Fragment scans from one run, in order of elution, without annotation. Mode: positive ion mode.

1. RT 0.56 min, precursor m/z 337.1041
75.988 -> 6.1
86.059 -> 10.6
123.053 -> 9.9
155.002 -> 8.5
156.076 -> 14.3
161.138 -> 7.2
177.055 -> 6.8
207.022 -> 6.5
217.004 -> 8.9
219.038 -> 13.0
221.083 -> 7.5
223.929 -> 8.9
237.028 -> 6.5
248.009 -> 6.8
248.904 -> 6.1
265.167 -> 7.8
277.136 -> 5.5
278.907 -> 9.2
285.944 -> 8.9
293.961 -> 9.9
305.365 -> 10.9
315.882 -> 5.5
317.151 -> 9.6
318.209 -> 6.8
332.221 -> 13.0
335.134 -> 5.8
337.105 -> 100.0

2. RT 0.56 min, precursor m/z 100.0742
92.784 -> 5.0
97.999 -> 9.9
100.075 -> 100.0

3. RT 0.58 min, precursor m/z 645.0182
138.055 -> 33.8
213.954 -> 35.3
254.863 -> 39.7
257.103 -> 36.8
268.721 -> 50.0
287.223 -> 48.5
300.894 -> 36.8
310.914 -> 27.9
345.424 -> 36.8
353.077 -> 30.9
416.341 -> 58.8
437.896 -> 45.6
448.044 -> 60.3
453.988 -> 27.9
493.504 -> 57.4
504.712 -> 48.5
508.591 -> 29.4
532.323 -> 58.8
539.414 -> 33.8
541.953 -> 36.8
568.901 -> 48.5
577.019 -> 29.4
592.905 -> 41.2
596.766 -> 75.0
622.023 -> 30.9
641.450 -> 48.5
641.496 -> 29.4
645.009 -> 100.0

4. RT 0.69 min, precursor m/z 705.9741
84.082 -> 8.6
168.006 -> 8.6
186.081 -> 9.1
200.983 -> 8.6
247.940 -> 6.1
286.023 -> 5.9
306.858 -> 5.9
310.048 -> 7.2
454.489 -> 6.1
456.946 -> 8.0
457.942 -> 6.4
457.986 -> 6.4
463.485 -> 5.6
523.078 -> 6.4
535.293 -> 8.6
548.371 -> 6.7
559.079 -> 7.2
596.940 -> 7.2
605.764 -> 5.6
617.126 -> 8.0
625.211 -> 7.5
626.383 -> 5.6
641.930 -> 6.1
643.947 -> 9.4
644.009 -> 100.0
645.018 -> 25.4
646.013 -> 5.9
685.864 -> 5.6

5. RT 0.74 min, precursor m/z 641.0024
125.996 -> 51.8
149.062 -> 35.7
212.920 -> 62.5
219.021 -> 46.4
230.071 -> 39.3
248.909 -> 32.2
254.922 -> 44.7
333.784 -> 100.0
352.933 -> 44.7
379.890 -> 50.0
380.357 -> 32.2
398.872 -> 42.8
399.402 -> 50.0
432.938 -> 32.2
441.351 -> 37.5
460.790 -> 42.8
483.829 -> 50.0
522.586 -> 50.0
526.974 -> 55.4
562.010 -> 30.3
591.818 -> 28.6
617.964 -> 30.3

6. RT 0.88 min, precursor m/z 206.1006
84.956 -> 2.4
95.085 -> 3.1
115.053 -> 6.0
117.059 -> 3.7
118.062 -> 2.0
125.989 -> 3.8
130.060 -> 4.1
132.084 -> 3.8
133.081 -> 2.8
142.068 -> 5.4
143.072 -> 5.9
144.083 -> 12.2
146.061 -> 30.1
159.088 -> 2.0
161.110 -> 2.4
170.062 -> 4.6
178.114 -> 3.1
186.962 -> 2.7
188.069 -> 100.0
189.072 -> 13.4
190.073 -> 2.0
204.077 -> 3.2

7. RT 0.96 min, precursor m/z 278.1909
81.069 -> 13.3
104.052 -> 18.7
105.039 -> 18.7
107.050 -> 17.3
113.960 -> 22.0
123.117 -> 21.3
149.055 -> 16.7
176.944 -> 14.7
183.919 -> 21.3
188.907 -> 16.7
189.006 -> 11.3
201.135 -> 16.0
205.003 -> 20.7
206.118 -> 100.0
213.903 -> 15.3
216.070 -> 18.0
227.966 -> 12.0
230.031 -> 14.0
231.949 -> 18.7
235.969 -> 13.3
254.890 -> 16.0
254.993 -> 12.7
255.933 -> 16.0
255.986 -> 14.7
258.967 -> 18.0
262.087 -> 12.0
274.997 -> 11.3
278.195 -> 73.3

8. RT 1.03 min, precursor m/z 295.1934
136.062 -> 100.0
143.003 -> 9.2
145.016 -> 6.9
149.057 -> 14.6
158.895 -> 8.8
164.093 -> 13.1
165.051 -> 7.3
166.047 -> 11.5
184.065 -> 8.1
198.040 -> 9.6
206.094 -> 12.7
206.121 -> 64.6
207.124 -> 20.0
209.036 -> 7.3
232.924 -> 6.5
233.030 -> 7.7
233.074 -> 17.7
250.954 -> 11.5
253.031 -> 7.3
254.019 -> 6.9
257.248 -> 7.3
273.026 -> 7.3
273.090 -> 6.9
275.043 -> 8.8
279.206 -> 8.8
280.013 -> 8.5
290.053 -> 8.5
293.116 -> 7.3

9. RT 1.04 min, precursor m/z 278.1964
96.077 -> 9.8
107.048 -> 14.4
107.085 -> 9.8
115.073 -> 13.4
150.058 -> 25.3
171.030 -> 13.4
177.013 -> 17.0
178.099 -> 8.8
182.906 -> 9.8
188.076 -> 9.3
194.967 -> 9.3
201.928 -> 10.3
206.118 -> 100.0
207.119 -> 44.3
208.038 -> 11.8
233.057 -> 13.4
237.012 -> 14.4
238.968 -> 9.3
247.137 -> 18.0
251.085 -> 9.8
251.928 -> 15.5
254.917 -> 9.3
255.940 -> 20.6
259.071 -> 11.3
261.084 -> 8.8
278.197 -> 27.3

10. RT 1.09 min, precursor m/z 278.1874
107.047 -> 12.7
118.918 -> 5.3
129.022 -> 7.7
143.118 -> 5.6
149.062 -> 9.0
168.930 -> 6.1
169.073 -> 4.8
169.933 -> 4.2
176.943 -> 9.3
178.088 -> 6.3
179.050 -> 4.2
184.973 -> 6.1
187.053 -> 5.6
196.956 -> 5.3
201.048 -> 5.0
201.185 -> 4.5
206.117 -> 100.0
207.120 -> 23.3
208.123 -> 4.8
215.143 -> 5.8
216.976 -> 7.7
220.023 -> 5.0
221.150 -> 4.5
231.923 -> 7.7
242.084 -> 5.8
250.905 -> 7.1
256.997 -> 5.6
262.078 -> 4.8

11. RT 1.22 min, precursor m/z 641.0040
141.912 -> 36.9
164.960 -> 32.3
182.995 -> 43.1
183.993 -> 32.3
215.027 -> 29.2
229.989 -> 41.5
246.921 -> 29.2
284.130 -> 36.9
316.830 -> 35.4
337.104 -> 40.0
337.947 -> 29.2
412.803 -> 30.8
452.820 -> 30.8
464.962 -> 36.9
467.050 -> 36.9
477.040 -> 29.2
480.266 -> 56.9
480.525 -> 46.1
497.999 -> 35.4
499.423 -> 33.8
540.921 -> 32.3
552.822 -> 29.2
557.807 -> 40.0
583.356 -> 35.4
583.440 -> 30.8
602.025 -> 100.0
604.026 -> 35.4
641.003 -> 92.3

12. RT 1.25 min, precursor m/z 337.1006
83.019 -> 33.3
93.055 -> 41.7
102.070 -> 30.6
150.862 -> 36.1
157.004 -> 33.3
185.011 -> 30.6
192.050 -> 43.1
208.940 -> 22.2
213.059 -> 29.2
220.019 -> 33.3
231.952 -> 27.8
238.938 -> 41.7
269.054 -> 34.7
278.961 -> 30.6
298.865 -> 23.6
315.886 -> 23.6
316.368 -> 27.8
321.215 -> 22.2
331.191 -> 25.0
331.218 -> 100.0

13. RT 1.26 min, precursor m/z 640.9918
224.987 -> 89.1
243.849 -> 47.8
252.784 -> 71.7
268.991 -> 52.2
310.994 -> 47.8
351.959 -> 47.8
357.176 -> 43.5
365.839 -> 52.2
365.897 -> 84.8
423.901 -> 45.7
433.979 -> 45.7
455.993 -> 65.2
456.944 -> 50.0
461.409 -> 45.7
493.797 -> 50.0
502.028 -> 65.2
526.898 -> 63.0
536.030 -> 100.0
536.224 -> 52.2
542.941 -> 52.2
563.042 -> 52.2
564.768 -> 47.8
565.636 -> 65.2
565.993 -> 82.6
581.122 -> 45.7
582.043 -> 63.0
602.008 -> 76.1
621.990 -> 45.7

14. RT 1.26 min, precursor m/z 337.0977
120.081 -> 67.7
238.039 -> 71.0
239.236 -> 54.9
262.044 -> 64.5
276.913 -> 54.9
292.898 -> 51.6
293.054 -> 54.9
299.901 -> 80.7
311.972 -> 64.5
335.219 -> 100.0
335.304 -> 58.1

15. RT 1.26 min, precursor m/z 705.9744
238.034 -> 6.2
248.982 -> 6.7
317.857 -> 5.9
319.016 -> 11.5
341.899 -> 9.8
349.948 -> 7.9
351.964 -> 5.3
354.912 -> 6.7
441.291 -> 5.9
512.823 -> 5.9
519.142 -> 5.3
526.252 -> 6.5
542.671 -> 5.9
545.535 -> 7.9
548.852 -> 11.0
598.796 -> 6.2
602.015 -> 8.4
603.347 -> 8.4
606.860 -> 6.7
618.500 -> 7.9
622.026 -> 5.9
641.490 -> 7.0
644.013 -> 100.0
644.087 -> 13.2
645.019 -> 9.6
645.844 -> 7.0
645.997 -> 5.3
658.022 -> 8.1

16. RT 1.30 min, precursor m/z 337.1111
106.040 -> 3.9
107.049 -> 5.6
163.039 -> 5.4
186.972 -> 5.1
191.076 -> 5.1
199.004 -> 4.7
203.025 -> 6.9
206.112 -> 13.2
208.996 -> 8.1
219.021 -> 3.9
287.160 -> 5.6
313.213 -> 5.9
337.106 -> 100.0

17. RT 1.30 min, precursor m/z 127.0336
80.050 -> 9.0
84.958 -> 100.0
97.990 -> 8.1
102.968 -> 32.6

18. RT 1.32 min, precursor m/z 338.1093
216.987 -> 17.3
228.993 -> 20.4
247.080 -> 16.3
253.009 -> 34.7
278.898 -> 18.4
281.242 -> 25.5
290.069 -> 25.5
331.220 -> 32.6
332.098 -> 20.4
332.204 -> 22.4
335.899 -> 18.4
338.108 -> 100.0

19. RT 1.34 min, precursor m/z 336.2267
84.959 -> 31.0
97.100 -> 36.2
115.097 -> 36.2
171.150 -> 39.7
175.896 -> 56.9
182.986 -> 55.2
206.122 -> 65.5
212.927 -> 32.8
214.917 -> 29.3
248.934 -> 31.0
258.006 -> 39.7
276.745 -> 50.0
299.228 -> 36.2
302.962 -> 44.8
303.863 -> 34.5
306.105 -> 27.6
306.973 -> 34.5
311.908 -> 34.5
312.972 -> 31.0
315.877 -> 36.2
317.073 -> 29.3
317.126 -> 39.7
319.166 -> 56.9
319.289 -> 34.5
326.370 -> 58.6
336.223 -> 100.0

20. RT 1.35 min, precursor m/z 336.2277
136.988 -> 47.7
137.981 -> 40.0
144.994 -> 44.6
149.090 -> 38.5
204.935 -> 30.8
206.118 -> 58.4
266.908 -> 35.4
279.094 -> 26.1
283.046 -> 36.9
289.880 -> 24.6
294.107 -> 32.3
294.922 -> 26.1
308.909 -> 70.8
311.919 -> 35.4
312.855 -> 29.2
314.225 -> 29.2
324.137 -> 52.3
327.008 -> 67.7
331.212 -> 29.2
333.903 -> 26.1
334.030 -> 33.8
336.223 -> 100.0

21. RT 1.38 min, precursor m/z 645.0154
192.036 -> 45.3
235.028 -> 35.9
292.905 -> 37.5
295.829 -> 29.7
318.886 -> 34.4
353.070 -> 40.6
363.049 -> 46.9
364.394 -> 25.0
444.450 -> 56.3
455.012 -> 26.6
462.795 -> 26.6
468.149 -> 42.2
494.995 -> 37.5
498.021 -> 56.3
513.969 -> 29.7
519.144 -> 39.1
563.163 -> 40.6
564.072 -> 34.4
569.989 -> 42.2
595.803 -> 26.6
602.026 -> 34.4
622.018 -> 29.7
645.017 -> 100.0

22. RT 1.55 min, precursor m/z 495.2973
129.140 -> 6.6
145.061 -> 4.6
155.063 -> 5.1
155.117 -> 28.4
161.061 -> 6.6
184.145 -> 10.0
188.012 -> 5.4
192.034 -> 4.3
208.025 -> 9.2
208.071 -> 4.3
215.018 -> 5.4
236.022 -> 4.3
239.107 -> 10.2
246.001 -> 5.4
282.032 -> 5.9
284.007 -> 6.6
291.990 -> 5.4
321.163 -> 4.9
349.161 -> 5.1
351.967 -> 5.9
352.177 -> 5.1
429.003 -> 5.4
452.262 -> 5.6
471.078 -> 5.4
479.505 -> 4.6
481.022 -> 5.1
493.289 -> 8.2
495.296 -> 100.0

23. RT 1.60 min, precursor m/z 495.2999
98.096 -> 48.1
155.097 -> 51.9
155.119 -> 88.5
162.056 -> 48.1
167.063 -> 38.5
218.012 -> 82.7
222.962 -> 48.1
236.040 -> 53.8
239.107 -> 50.0
264.013 -> 44.2
267.104 -> 78.9
282.013 -> 59.6
285.057 -> 53.8
287.012 -> 40.4
289.918 -> 44.2
331.125 -> 46.2
341.015 -> 38.5
350.129 -> 61.6
396.237 -> 44.2
412.207 -> 38.5
418.957 -> 59.6
432.111 -> 53.8
437.246 -> 50.0
442.956 -> 44.2
453.059 -> 100.0
454.057 -> 42.3
459.456 -> 82.7
493.288 -> 96.2

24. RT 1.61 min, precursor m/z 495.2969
112.113 -> 3.6
119.051 -> 7.6
155.118 -> 4.4
156.111 -> 4.7
200.124 -> 3.6
219.072 -> 3.6
228.057 -> 4.9
239.106 -> 3.8
251.069 -> 4.2
282.023 -> 10.4
291.054 -> 5.5
299.025 -> 7.2
318.179 -> 5.1
337.963 -> 5.3
352.055 -> 7.4
379.003 -> 6.4
401.236 -> 5.1
421.203 -> 4.0
423.226 -> 3.8
430.884 -> 4.2
453.058 -> 7.6
465.244 -> 4.2
466.264 -> 4.9
471.902 -> 4.7
491.925 -> 7.2
492.428 -> 4.0
493.288 -> 4.0
495.297 -> 100.0

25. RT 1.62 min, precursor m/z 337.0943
97.070 -> 88.6
100.072 -> 94.3
131.001 -> 100.0
163.083 -> 71.5
171.142 -> 74.3
203.017 -> 48.6
206.004 -> 54.3
215.987 -> 68.6
234.908 -> 57.2
236.025 -> 51.4
238.929 -> 60.0
254.041 -> 68.6
282.025 -> 65.7
291.062 -> 60.0
300.027 -> 57.2
310.007 -> 65.7
310.921 -> 60.0
318.982 -> 74.3
320.962 -> 65.7
327.005 -> 57.2
331.113 -> 68.6
335.210 -> 48.6

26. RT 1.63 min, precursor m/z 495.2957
129.140 -> 6.9
133.043 -> 6.4
145.064 -> 6.6
147.040 -> 6.1
155.114 -> 8.6
190.084 -> 8.4
213.165 -> 6.9
218.837 -> 8.4
229.208 -> 7.6
230.156 -> 5.9
239.106 -> 13.0
259.938 -> 5.9
266.920 -> 6.9
267.097 -> 8.1
279.878 -> 6.6
282.032 -> 9.6
291.084 -> 8.8
320.030 -> 7.1
353.863 -> 6.9
393.695 -> 6.1
400.839 -> 6.9
410.023 -> 12.0
410.446 -> 5.9
416.013 -> 7.6
426.957 -> 6.1
437.884 -> 7.4
493.283 -> 12.5
495.296 -> 100.0

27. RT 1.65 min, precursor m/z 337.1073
107.004 -> 55.0
107.111 -> 55.0
184.208 -> 55.0
224.936 -> 100.0
258.884 -> 52.5
263.236 -> 50.0
264.034 -> 50.0
267.963 -> 55.0
275.051 -> 45.0
275.135 -> 45.0
291.952 -> 70.0
304.889 -> 60.0
312.185 -> 40.0
313.902 -> 52.5
319.343 -> 62.5
319.654 -> 42.5
327.985 -> 52.5
330.908 -> 50.0

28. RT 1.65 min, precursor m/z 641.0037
162.057 -> 25.9
206.004 -> 21.2
235.892 -> 35.3
237.911 -> 31.8
267.944 -> 36.5
336.189 -> 20.0
338.920 -> 20.0
385.952 -> 35.3
405.408 -> 22.4
472.423 -> 23.5
477.429 -> 23.5
486.190 -> 38.8
496.853 -> 25.9
498.505 -> 60.0
499.918 -> 32.9
508.476 -> 24.7
541.012 -> 21.2
541.836 -> 29.4
545.007 -> 21.2
554.422 -> 21.2
555.948 -> 21.2
567.042 -> 30.6
571.910 -> 21.2
582.014 -> 34.1
602.021 -> 52.9
604.203 -> 24.7
605.896 -> 25.9
640.999 -> 100.0

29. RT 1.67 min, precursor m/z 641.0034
145.833 -> 100.0
162.106 -> 50.0
163.016 -> 52.8
222.970 -> 75.0
273.996 -> 94.4
290.988 -> 69.4
291.909 -> 61.1
319.059 -> 47.2
325.262 -> 69.4
326.112 -> 69.4
337.077 -> 66.6
349.029 -> 47.2
381.840 -> 86.1
403.987 -> 52.8
439.962 -> 55.5
466.476 -> 55.5
469.303 -> 61.1
476.862 -> 77.8
477.011 -> 63.9
481.952 -> 58.3
487.866 -> 69.4
491.674 -> 63.9
500.014 -> 94.4
504.789 -> 69.4
509.519 -> 69.4
577.163 -> 97.2
602.042 -> 100.0
603.030 -> 52.8

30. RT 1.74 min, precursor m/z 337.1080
152.954 -> 72.2
186.050 -> 44.4
195.017 -> 77.7
196.015 -> 66.6
201.124 -> 50.0
214.027 -> 72.2
227.997 -> 55.5
240.990 -> 61.1
243.129 -> 52.8
248.890 -> 75.0
253.792 -> 44.4
272.881 -> 50.0
286.118 -> 88.8
290.213 -> 100.0
290.899 -> 47.2
294.924 -> 50.0
310.904 -> 58.3
310.942 -> 55.5
311.957 -> 66.6
331.226 -> 52.8
335.154 -> 77.7

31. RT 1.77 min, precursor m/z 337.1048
164.068 -> 5.2
167.072 -> 8.4
167.971 -> 7.5
204.971 -> 7.1
206.120 -> 16.6
208.120 -> 7.1
236.030 -> 6.8
236.978 -> 7.5
248.977 -> 6.8
256.946 -> 5.5
265.001 -> 8.1
282.030 -> 7.8
282.856 -> 8.1
282.951 -> 8.4
311.193 -> 9.4
313.201 -> 5.2
329.195 -> 8.8
337.101 -> 100.0

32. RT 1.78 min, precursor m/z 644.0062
229.964 -> 3.6
253.919 -> 4.1
268.007 -> 3.9
283.066 -> 2.8
305.095 -> 4.1
312.045 -> 3.3
333.959 -> 3.1
336.870 -> 2.8
360.200 -> 3.3
367.200 -> 3.0
433.412 -> 3.3
435.006 -> 5.2
435.998 -> 3.1
452.924 -> 3.5
462.099 -> 2.8
480.897 -> 4.4
493.855 -> 4.7
495.950 -> 4.1
531.130 -> 3.3
534.719 -> 3.5
564.019 -> 3.8
602.028 -> 11.6
604.035 -> 3.1
626.415 -> 3.1
640.948 -> 3.5
641.004 -> 8.0
641.505 -> 6.6
644.013 -> 100.0

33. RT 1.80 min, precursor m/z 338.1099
164.002 -> 11.8
203.136 -> 15.8
206.117 -> 27.0
214.114 -> 10.5
251.062 -> 11.8
273.142 -> 17.1
277.219 -> 15.1
288.212 -> 11.8
290.912 -> 20.4
311.992 -> 13.8
317.893 -> 17.8
331.018 -> 11.8
331.066 -> 13.8
331.217 -> 15.1
332.892 -> 11.2
338.113 -> 100.0

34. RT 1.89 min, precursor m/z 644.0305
226.977 -> 24.0
234.937 -> 27.1
241.947 -> 26.0
298.895 -> 27.1
319.975 -> 24.0
351.255 -> 33.3
427.878 -> 25.0
430.092 -> 24.0
436.037 -> 30.2
437.029 -> 29.2
438.810 -> 24.0
460.019 -> 26.0
468.933 -> 27.1
471.039 -> 40.6
475.186 -> 26.0
497.289 -> 25.0
498.077 -> 30.2
499.191 -> 24.0
527.840 -> 31.3
531.725 -> 27.1
542.010 -> 29.2
579.944 -> 24.0
602.032 -> 42.7
603.020 -> 27.1
611.915 -> 26.0
640.932 -> 35.4
641.013 -> 100.0
641.492 -> 74.0

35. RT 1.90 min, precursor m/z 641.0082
186.873 -> 57.2
226.916 -> 42.9
246.878 -> 49.0
311.128 -> 42.9
318.988 -> 63.3
331.979 -> 44.9
380.976 -> 42.9
384.389 -> 51.0
412.265 -> 53.1
440.036 -> 42.9
441.984 -> 77.6
455.989 -> 71.5
457.535 -> 42.9
462.837 -> 55.1
475.579 -> 42.9
500.839 -> 42.9
529.710 -> 59.2
547.032 -> 51.0
554.487 -> 67.4
558.821 -> 44.9
571.025 -> 61.2
576.121 -> 59.2
580.076 -> 100.0
598.622 -> 65.3
602.018 -> 79.6
617.996 -> 53.1
618.377 -> 53.1
622.306 -> 53.1

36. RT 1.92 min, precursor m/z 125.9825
79.016 -> 6.9
84.959 -> 100.0
102.959 -> 11.3
102.977 -> 10.4
108.043 -> 6.6
120.993 -> 7.8
125.984 -> 6.6

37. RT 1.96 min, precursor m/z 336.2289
86.082 -> 40.0
116.842 -> 30.0
169.130 -> 31.2
178.087 -> 30.0
206.119 -> 80.0
217.072 -> 22.5
219.014 -> 26.2
230.128 -> 30.0
251.163 -> 47.5
257.978 -> 21.3
263.047 -> 25.0
264.962 -> 22.5
269.022 -> 52.5
278.887 -> 22.5
280.040 -> 46.2
283.942 -> 38.7
294.902 -> 25.0
303.136 -> 21.3
303.222 -> 37.5
304.060 -> 43.8
307.070 -> 20.0
313.208 -> 41.3
313.368 -> 26.2
314.936 -> 41.3
317.020 -> 25.0
319.201 -> 100.0
331.226 -> 21.3
336.233 -> 97.5

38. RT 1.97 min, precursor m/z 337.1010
93.072 -> 3.5
179.071 -> 3.7
206.123 -> 6.7
207.117 -> 4.4
232.054 -> 3.9
233.167 -> 3.7
234.118 -> 3.3
237.029 -> 6.2
262.954 -> 5.3
274.848 -> 6.0
274.936 -> 5.3
287.095 -> 3.2
293.188 -> 3.3
294.131 -> 3.5
297.908 -> 3.3
300.895 -> 3.9
306.790 -> 3.5
307.937 -> 5.6
314.213 -> 6.0
318.954 -> 6.0
319.198 -> 8.5
320.208 -> 5.3
321.917 -> 3.5
331.218 -> 3.5
332.019 -> 3.7
332.925 -> 3.7
337.105 -> 100.0

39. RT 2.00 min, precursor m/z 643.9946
145.103 -> 40.0
250.105 -> 36.4
257.043 -> 36.4
263.903 -> 40.0
269.927 -> 36.4
311.003 -> 32.7
316.943 -> 38.2
330.403 -> 47.3
393.971 -> 78.2
400.873 -> 34.5
407.400 -> 52.7
416.220 -> 56.4
418.497 -> 52.7
422.075 -> 32.7
441.148 -> 38.2
455.998 -> 38.2
458.831 -> 49.1
466.922 -> 52.7
500.015 -> 47.3
558.370 -> 56.4
561.431 -> 32.7
573.323 -> 56.4
581.026 -> 32.7
596.121 -> 38.2
602.021 -> 74.6
603.025 -> 65.5
640.998 -> 100.0
641.323 -> 38.2

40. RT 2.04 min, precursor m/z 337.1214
116.071 -> 58.6
145.049 -> 29.3
203.999 -> 34.5
224.942 -> 43.1
226.926 -> 31.0
235.022 -> 43.1
258.875 -> 43.1
261.981 -> 58.6
278.988 -> 27.6
279.898 -> 36.2
286.008 -> 46.6
288.894 -> 29.3
302.961 -> 51.7
305.929 -> 55.2
307.065 -> 39.7
312.909 -> 41.4
328.123 -> 55.2
329.203 -> 31.0
331.223 -> 100.0
335.178 -> 48.3
335.380 -> 43.1

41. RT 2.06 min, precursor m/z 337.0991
110.071 -> 26.2
155.089 -> 24.6
207.139 -> 40.0
278.032 -> 30.8
285.952 -> 36.9
292.923 -> 30.8
312.912 -> 46.1
315.886 -> 26.2
319.228 -> 41.5
331.223 -> 100.0
332.223 -> 27.7

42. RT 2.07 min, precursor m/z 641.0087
204.080 -> 41.0
218.956 -> 36.1
291.939 -> 34.4
307.993 -> 31.2
309.373 -> 32.8
319.744 -> 34.4
323.142 -> 45.9
331.032 -> 34.4
337.205 -> 37.7
340.199 -> 34.4
351.964 -> 32.8
415.164 -> 36.1
435.984 -> 37.7
447.043 -> 39.4
475.802 -> 34.4
524.923 -> 42.6
527.019 -> 41.0
532.884 -> 37.7
548.083 -> 45.9
560.232 -> 36.1
573.908 -> 45.9
582.016 -> 49.2
595.299 -> 39.4
602.026 -> 47.5
621.980 -> 49.2
637.196 -> 36.1
637.987 -> 45.9
641.001 -> 100.0

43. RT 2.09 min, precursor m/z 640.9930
160.996 -> 15.5
252.985 -> 25.6
283.912 -> 19.4
288.925 -> 15.5
312.103 -> 19.4
344.185 -> 18.6
350.852 -> 15.5
358.868 -> 16.3
377.062 -> 16.3
429.858 -> 21.7
446.927 -> 17.1
455.983 -> 18.6
481.774 -> 17.1
520.945 -> 25.6
540.802 -> 15.5
542.000 -> 34.9
559.475 -> 20.2
568.828 -> 16.3
575.925 -> 15.5
589.602 -> 26.4
591.433 -> 15.5
597.950 -> 17.1
598.808 -> 17.1
602.027 -> 58.9
604.022 -> 15.5
608.998 -> 15.5
610.645 -> 16.3
640.999 -> 100.0

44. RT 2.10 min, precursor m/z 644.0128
141.019 -> 5.7
206.058 -> 7.6
210.926 -> 3.3
250.950 -> 3.4
290.926 -> 4.0
291.023 -> 4.7
292.035 -> 3.7
308.989 -> 3.8
315.312 -> 5.5
393.966 -> 4.8
396.479 -> 4.4
402.997 -> 4.8
438.939 -> 3.5
453.037 -> 4.1
456.900 -> 3.3
473.047 -> 4.5
481.006 -> 3.4
498.817 -> 3.5
509.666 -> 4.9
539.983 -> 3.3
565.963 -> 3.7
585.588 -> 3.3
599.967 -> 4.5
602.013 -> 6.1
621.599 -> 3.3
641.004 -> 13.2
641.521 -> 16.7
644.010 -> 100.0

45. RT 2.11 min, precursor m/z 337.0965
129.102 -> 70.7
156.082 -> 56.1
157.133 -> 68.3
158.933 -> 73.1
165.135 -> 100.0
166.013 -> 58.5
173.992 -> 41.5
177.009 -> 46.3
194.141 -> 51.2
194.975 -> 39.0
198.082 -> 58.5
199.073 -> 48.8
201.008 -> 43.9
237.028 -> 61.0
248.022 -> 41.5
278.124 -> 73.1
294.004 -> 68.3
303.116 -> 48.8
305.118 -> 65.8
312.030 -> 51.2
317.291 -> 56.1
318.087 -> 53.7
319.944 -> 48.8
321.121 -> 65.8
321.208 -> 43.9
330.908 -> 48.8
335.256 -> 41.5

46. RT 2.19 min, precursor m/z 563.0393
140.013 -> 4.9
156.006 -> 6.1
172.092 -> 4.9
189.057 -> 5.8
215.063 -> 4.2
227.065 -> 5.1
241.984 -> 4.9
252.877 -> 4.0
271.030 -> 6.9
286.039 -> 5.6
292.934 -> 4.2
293.015 -> 100.0
294.012 -> 12.6
295.013 -> 31.4
295.125 -> 4.9
327.175 -> 5.4
346.983 -> 5.2
366.947 -> 5.8
394.969 -> 4.7
399.914 -> 5.4
413.038 -> 4.7
421.057 -> 4.7
432.898 -> 6.0
432.997 -> 4.5
447.198 -> 5.4
453.893 -> 5.1
507.190 -> 4.3
519.427 -> 7.8

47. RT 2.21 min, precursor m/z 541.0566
95.084 -> 4.1
108.043 -> 3.8
156.011 -> 67.3
158.006 -> 8.4
178.024 -> 3.4
186.978 -> 3.8
234.099 -> 3.8
267.154 -> 4.7
268.276 -> 3.8
269.139 -> 4.6
271.031 -> 100.0
271.961 -> 4.0
272.034 -> 14.1
273.033 -> 10.7
274.023 -> 6.3
307.176 -> 4.3
333.948 -> 3.7
341.370 -> 3.4
345.004 -> 6.9
363.010 -> 4.1
382.670 -> 5.4
415.466 -> 4.7
425.051 -> 4.6
442.308 -> 4.3
465.477 -> 4.4
466.974 -> 3.5
467.968 -> 4.1
473.074 -> 5.0

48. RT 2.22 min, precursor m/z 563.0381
156.007 -> 23.0
190.025 -> 5.0
190.047 -> 6.9
243.083 -> 6.4
250.912 -> 7.8
271.038 -> 11.9
293.015 -> 100.0
293.188 -> 6.7
293.901 -> 5.2
294.017 -> 41.8
295.008 -> 27.6
311.036 -> 13.5
316.391 -> 7.8
326.953 -> 5.0
363.016 -> 10.0
389.039 -> 8.1
411.149 -> 8.8
423.004 -> 5.9
425.012 -> 6.7
440.020 -> 6.7
486.336 -> 5.2
501.915 -> 5.5
506.065 -> 6.7
507.426 -> 5.9
515.089 -> 10.9
518.057 -> 5.5
544.302 -> 5.5
553.525 -> 6.2

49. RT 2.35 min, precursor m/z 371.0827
132.099 -> 7.8
161.027 -> 8.4
164.010 -> 9.3
169.016 -> 7.8
187.009 -> 7.5
204.029 -> 7.2
205.016 -> 17.1
206.019 -> 11.1
223.028 -> 57.1
230.937 -> 8.7
234.044 -> 8.7
241.013 -> 15.0
241.039 -> 100.0
247.091 -> 7.5
259.050 -> 24.6
266.054 -> 7.5
283.073 -> 9.6
285.951 -> 9.9
337.409 -> 9.6
338.680 -> 8.1
340.000 -> 9.3
341.008 -> 8.1
341.692 -> 11.4
350.401 -> 7.8
360.011 -> 7.5
360.687 -> 8.4
369.018 -> 7.8
369.366 -> 12.0

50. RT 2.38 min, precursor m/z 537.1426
85.029 -> 6.2
161.029 -> 6.0
177.023 -> 4.3
186.892 -> 3.8
187.009 -> 14.6
205.016 -> 52.3
206.019 -> 4.3
223.028 -> 89.2
224.035 -> 16.2
241.039 -> 80.9
242.043 -> 12.3
243.043 -> 8.5
246.104 -> 3.6
259.049 -> 18.7
264.053 -> 5.2
288.060 -> 3.7
329.016 -> 4.4
362.058 -> 4.5
369.081 -> 5.3
371.003 -> 4.4
371.081 -> 92.3
372.083 -> 18.9
375.068 -> 6.3
383.958 -> 3.8
389.031 -> 5.3
389.091 -> 100.0
390.095 -> 21.2
412.106 -> 5.5

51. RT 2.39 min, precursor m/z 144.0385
84.965 -> 8.9
98.018 -> 4.8
98.986 -> 5.2
102.954 -> 4.6
107.026 -> 6.8
107.047 -> 9.6
108.057 -> 3.7
109.022 -> 20.3
112.017 -> 30.5
116.005 -> 4.1
116.031 -> 6.8
119.050 -> 6.5
119.972 -> 3.7
120.836 -> 4.8
121.022 -> 49.7
121.063 -> 35.3
122.018 -> 16.3
122.164 -> 5.4
125.023 -> 4.8
130.028 -> 100.0
131.048 -> 3.5
133.004 -> 5.0
134.035 -> 7.8
139.031 -> 15.7
142.005 -> 3.5
142.036 -> 12.9

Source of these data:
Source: Homo sapiens
Acquired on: impact
Material: feces
Time: day 24
Clinical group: healthy
Extract: ethanol-water (9:1)
Method: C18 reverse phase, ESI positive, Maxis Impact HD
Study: Malawi Legume Study
MassIVE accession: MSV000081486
